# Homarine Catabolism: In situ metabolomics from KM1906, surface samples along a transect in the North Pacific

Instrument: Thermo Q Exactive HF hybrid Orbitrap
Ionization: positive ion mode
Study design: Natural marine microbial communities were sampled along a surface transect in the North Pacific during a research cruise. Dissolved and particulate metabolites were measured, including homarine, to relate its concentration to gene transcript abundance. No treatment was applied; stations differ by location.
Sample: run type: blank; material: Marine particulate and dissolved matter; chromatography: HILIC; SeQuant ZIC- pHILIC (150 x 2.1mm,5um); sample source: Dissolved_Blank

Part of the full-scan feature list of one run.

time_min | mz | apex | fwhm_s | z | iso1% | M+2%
5.13 | 149.117 | 1.9e4 | 19 | - | - | -
5.15 | 262.172 | 3.4e4 | 12 | - | - | -
5.15 | 106.066 | 2.0e4 | 7 | - | - | -
5.15 | 137.071 | 1.8e4 | 44 | - | - | -
5.15 | 165.139 | 1.6e4 | 12 | - | - | -
5.15 | 184.038 | 1.6e4 | 14 | - | - | -
5.16 | 105.045 | 4.4e4 | 27 | - | - | -
5.16 | 117.066 | 2.7e4 | 27 | - | - | -
5.16 | 125.082 | 2.1e4 | 24 | - | - | -
5.16 | 438.379 | 1.8e4 | 21 | - | - | -
5.16 | 358.234 | 1.8e4 | 16 | - | - | -
5.16 | 84.045 | 1.7e4 | 12 | - | - | -
5.16 | 302.306 | 1.7e4 | 17 | - | - | -
5.16 | 278.212 | 1.6e4 | 6 | - | - | -
5.18 | 95.019 | 2.1e4 | 10 | - | - | -
5.18 | 378.906 | 2.0e4 | 25 | - | - | -
5.18 | 517.106 | 1.9e4 | 21 | - | - | -
5.18 | 265.178 | 1.9e4 | 8 | - | - | -
5.18 | 485.866 | 1.7e4 | 17 | - | - | -
5.20 | 154.119 | 8.3e4 | 36 | - | - | -
5.20 | 143.084 | 6.4e4 | 5 | - | - | -
5.20 | 105.034 | 1.8e4 | 15 | - | - | -
5.20 | 275.278 | 1.7e4 | 20 | - | - | -
5.20 | 169.123 | 1.6e4 | 11 | - | - | -
5.23 | 168.066 | 9.2e4 | 69 | - | - | -
5.23 | 141.114 | 8.3e4 | 97 | - | - | -
5.23 | 257.153 | 8.1e4 | 41 | - | - | -
5.23 | 181.123 | 2.6e4 | 103 | - | - | -
5.23 | 371.327 | 2.3e4 | 11 | - | - | -
5.23 | 625.160 | 2.1e4 | 13 | - | - | -
5.23 | 134.118 | 2.0e4 | 19 | - | - | -
5.23 | 120.056 | 1.8e4 | 18 | - | - | -
5.23 | 456.884 | 1.8e4 | 20 | - | - | -
5.23 | 432.128 | 1.6e4 | 18 | - | - | -
5.24 | 148.994 | 5.6e4 | 42 | - | - | -
5.24 | 172.076 | 3.4e4 | 22 | - | - | -
5.24 | 385.976 | 2.4e4 | 37 | - | - | -
5.24 | 209.013 | 2.4e4 | 30 | - | - | -
5.24 | 284.295 | 2.2e4 | 26 | - | - | -
5.24 | 157.097 | 2.2e4 | 19 | - | - | -
5.24 | 234.040 | 1.9e4 | 17 | - | - | -
5.24 | 186.055 | 1.8e4 | 45 | - | - | -
5.24 | 155.107 | 1.7e4 | 18 | - | - | -
5.24 | 149.129 | 1.7e4 | 13 | - | - | -
5.24 | 144.077 | 1.6e4 | 8 | - | - | -
5.26 | 300.998 | 5.6e4 | 40 | - | - | -
5.26 | 360.181 | 2.9e4 | 12 | - | - | -
5.26 | 199.144 | 2.1e4 | 8 | - | - | -
5.26 | 250.051 | 2.0e4 | 6 | - | - | -
5.26 | 347.150 | 1.8e4 | 14 | - | - | -
5.26 | 482.406 | 1.8e4 | 13 | - | - | -
5.26 | 366.373 | 1.8e4 | 8 | - | - | -
5.26 | 195.077 | 1.7e4 | 8 | - | - | -
5.27 | 343.154 | 1.9e4 | 10 | - | - | -
5.29 | 111.081 | 1.8e4 | 13 | - | - | -
5.29 | 156.991 | 1.6e4 | 9 | - | - | -
5.31 | 181.015 | 2.3e4 | 50 | - | - | -
5.32 | 133.064 | 2.1e4 | 12 | - | - | -
5.32 | 158.081 | 2.0e4 | 28 | - | - | -
5.32 | 112.059 | 1.7e4 | 11 | - | - | -
5.34 | 97.085 | 1.2e5 | 7 | - | - | -
5.34 | 104.037 | 1.7e4 | 10 | - | - | -
5.35 | 161.071 | 1.2e5 | 31 | - | - | -
5.35 | 98.091 | 4.1e4 | 5 | - | - | -
5.35 | 136.994 | 3.5e4 | 33 | - | - | -
5.35 | 193.134 | 2.7e4 | 48 | - | - | -
5.35 | 475.298 | 2.6e4 | 40 | - | - | -
5.35 | 602.083 | 2.5e4 | 12 | - | - | -
5.35 | 198.128 | 2.4e4 | 55 | - | - | -
5.35 | 98.057 | 2.4e4 | 9 | - | - | -
5.35 | 493.328 | 2.4e4 | 28 | - | - | -
5.35 | 129.103 | 2.3e4 | 15 | - | - | -
5.35 | 438.380 | 1.9e4 | 8 | - | - | -
5.35 | 189.149 | 1.6e4 | 24 | - | - | -
5.37 | 340.349 | 3.2e4 | 13 | - | - | -
5.37 | 132.066 | 3.0e4 | 27 | - | - | -
5.37 | 218.064 | 1.8e4 | 9 | - | - | -
5.37 | 227.201 | 1.8e4 | 31 | - | - | -
5.37 | 242.056 | 1.6e4 | 6 | - | - | -
5.38 | 145.040 | 5.5e4 | 21 | - | - | -
5.38 | 202.086 | 3.9e4 | 41 | - | - | -
5.38 | 192.066 | 3.5e4 | 55 | - | - | -
5.38 | 151.050 | 3.3e4 | 12 | - | - | -
5.38 | 297.041 | 1.9e4 | 11 | - | - | -
5.38 | 170.154 | 1.9e4 | 5 | - | - | -
5.40 | 192.945 | 7.7e4 | 45 | - | - | -
5.40 | 131.043 | 7.2e4 | 38 | - | - | -
5.40 | 492.324 | 5.9e4 | 172 | - | - | -
5.40 | 256.166 | 3.8e4 | 32 | - | - | -
5.40 | 123.941 | 3.2e4 | 23 | - | - | -
5.40 | 218.045 | 2.1e4 | 23 | - | - | -
5.40 | 208.170 | 2.0e4 | 7 | - | - | -
5.40 | 182.118 | 1.9e4 | 5 | - | - | -
5.40 | 251.985 | 1.8e4 | 69 | - | - | -
5.40 | 141.510 | 1.7e4 | 10 | - | - | -
5.41 | 292.015 | 1.1e5 | 105 | - | - | -
5.41 | 84.081 | 2.1e4 | 41 | - | - | -
5.41 | 107.086 | 1.8e4 | 23 | - | - | -
5.43 | 219.048 | 2.7e4 | 47 | - | - | -
5.43 | 225.030 | 2.6e4 | 28 | - | - | -
5.43 | 114.128 | 1.7e4 | 6 | - | - | -
5.44 | 80.050 | 7.1e4 | 12 | - | - | -
5.44 | 155.082 | 4.7e4 | 14 | - | - | -
5.44 | 107.061 | 4.3e4 | 8 | - | - | -
5.44 | 84.058 | 3.2e4 | 50 | - | - | -
5.44 | 144.066 | 2.2e4 | 25 | - | - | -
5.44 | 230.056 | 1.9e4 | 50 | - | - | -
5.46 | 210.197 | 1.0e5 | 298 | - | - | -
5.46 | 96.056 | 6.5e4 | 7 | - | - | -
5.46 | 98.985 | 6.0e4 | 40 | - | - | -
5.46 | 161.096 | 5.8e4 | 246 | - | - | -
5.46 | 120.056 | 4.7e4 | 7 | - | - | -
5.46 | 85.052 | 4.0e4 | 8 | - | - | -
5.46 | 84.056 | 3.8e4 | 9 | - | - | -
5.46 | 86.097 | 3.7e4 | 6 | - | - | -
5.46 | 232.061 | 3.5e4 | 27 | - | - | -
5.46 | 152.047 | 3.4e4 | 26 | - | - | -
5.46 | 144.081 | 3.3e4 | 29 | - | - | -
5.46 | 178.050 | 3.1e4 | 15 | - | - | -
5.46 | 178.086 | 3.0e4 | 22 | - | - | -
5.46 | 106.066 | 2.9e4 | 8 | - | - | -
5.46 | 125.082 | 2.9e4 | 17 | - | - | -
5.46 | 225.135 | 2.4e4 | 86 | - | - | -
5.46 | 232.114 | 2.2e4 | 8 | - | - | -
5.46 | 233.056 | 2.1e4 | 21 | - | - | -
5.46 | 160.023 | 2.0e4 | 7 | - | - | -
5.46 | 218.212 | 2.0e4 | 19 | - | - | -
5.47 | 187.050 | 7.0e4 | 20 | - | - | -
5.47 | 164.034 | 4.9e4 | 15 | - | - | -
5.47 | 189.114 | 4.8e4 | 81 | - | - | -
5.47 | 180.066 | 2.3e4 | 15 | - | - | -
5.49 | 82.066 | 2.3e4 | 38 | - | - | -
5.49 | 265.178 | 2.0e4 | 18 | - | - | -
5.49 | 126.075 | 2.0e4 | 55 | - | - | -
5.50 | 182.082 | 4.7e4 | 25 | - | - | -
5.50 | 97.051 | 3.6e4 | 20 | - | - | -
5.50 | 288.113 | 2.5e4 | 14 | - | - | -
5.50 | 155.045 | 2.4e4 | 17 | - | - | -
5.50 | 163.058 | 2.1e4 | 7 | - | - | -
5.50 | 91.051 | 2.0e4 | 12 | - | - | -
5.50 | 113.071 | 1.9e4 | 19 | - | - | -
5.52 | 153.066 | 1.2e5 | 19 | - | - | -
5.52 | 343.296 | 5.3e4 | 51 | - | - | -
5.52 | 277.922 | 4.7e4 | 44 | - | - | -
5.52 | 110.072 | 3.3e4 | 14 | - | - | -
5.52 | 173.071 | 3.0e4 | 41 | - | - | -
5.52 | 172.097 | 3.0e4 | 27 | - | - | -
5.52 | 148.112 | 2.8e4 | 19 | - | - | -
5.52 | 108.081 | 2.5e4 | 17 | - | - | -
5.52 | 189.074 | 2.5e4 | 7 | - | - | -
5.52 | 151.092 | 2.3e4 | 7 | - | - | -
5.52 | 213.093 | 2.3e4 | 28 | - | - | -
5.54 | 520.356 | 1.3e5 | 19 | - | - | -
5.54 | 369.135 | 5.6e4 | 62 | - | - | -
5.54 | 420.332 | 4.4e4 | 57 | - | - | -
5.54 | 91.124 | 2.9e4 | 10 | - | - | -
5.54 | 357.099 | 2.5e4 | 9 | - | - | -
5.54 | 226.054 | 2.4e4 | 76 | - | - | -
5.54 | 355.935 | 2.1e4 | 65 | - | - | -
5.54 | 273.254 | 1.9e4 | 8 | - | - | -
5.55 | 216.020 | 4.8e4 | 38 | - | - | -
5.55 | 190.061 | 4.2e4 | 32 | - | - | -
5.55 | 239.097 | 2.7e4 | 17 | - | - | -
5.55 | 89.060 | 1.6e4 | 6 | - | - | -
5.57 | 119.061 | 1.1e5 | 28 | - | - | -
5.57 | 90.092 | 8.9e4 | 13 | - | - | -
5.57 | 289.249 | 2.6e4 | 7 | - | - | -
5.57 | 164.071 | 2.5e4 | 11 | - | - | -
5.57 | 570.843 | 2.4e4 | 7 | - | - | -
5.57 | 243.207 | 2.3e4 | 32 | - | - | -
5.57 | 208.181 | 1.6e4 | 6 | - | - | -
5.58 | 198.055 | 6.1e4 | 48 | - | - | -
5.58 | 312.230 | 3.8e4 | 15 | - | - | -
5.58 | 186.197 | 3.4e4 | 67 | - | - | -
5.58 | 225.135 | 3.3e4 | 29 | - | - | -
5.58 | 211.108 | 3.2e4 | 16 | - | - | -
5.58 | 141.510 | 2.9e4 | 10 | - | - | -
5.58 | 140.143 | 2.7e4 | 76 | - | - | -
5.58 | 151.097 | 2.6e4 | 61 | - | - | -
5.58 | 262.144 | 2.3e4 | 5 | - | - | -
5.58 | 179.045 | 1.8e4 | 14 | - | - | -
5.58 | 137.071 | 1.6e4 | 12 | - | - | -
5.60 | 214.061 | 5.3e4 | 7 | - | - | -
5.60 | 427.109 | 4.1e4 | 12 | - | - | -
5.60 | 399.109 | 3.6e4 | 27 | - | - | -
5.60 | 190.069 | 2.5e4 | 19 | - | - | -
5.60 | 193.061 | 2.4e4 | 52 | - | - | -
5.60 | 183.169 | 2.1e4 | 7 | - | - | -
5.60 | 181.108 | 1.8e4 | 7 | - | - | -
5.60 | 124.112 | 1.6e4 | 5 | - | - | -
5.61 | 144.084 | 6.0e4 | 28 | - | - | -
5.61 | 207.018 | 4.9e4 | 109 | - | - | -
5.61 | 313.176 | 2.9e4 | 139 | - | - | -
5.61 | 332.186 | 2.7e4 | 94 | - | - | -
5.61 | 251.985 | 2.6e4 | 7 | - | - | -
5.61 | 243.055 | 2.3e4 | 8 | - | - | -
5.61 | 68.050 | 2.0e4 | 14 | - | - | -
5.63 | 358.202 | 6.6e4 | 66 | - | - | -
5.63 | 319.055 | 5.0e4 | 54 | - | - | -
5.63 | 167.045 | 3.8e4 | 81 | - | - | -
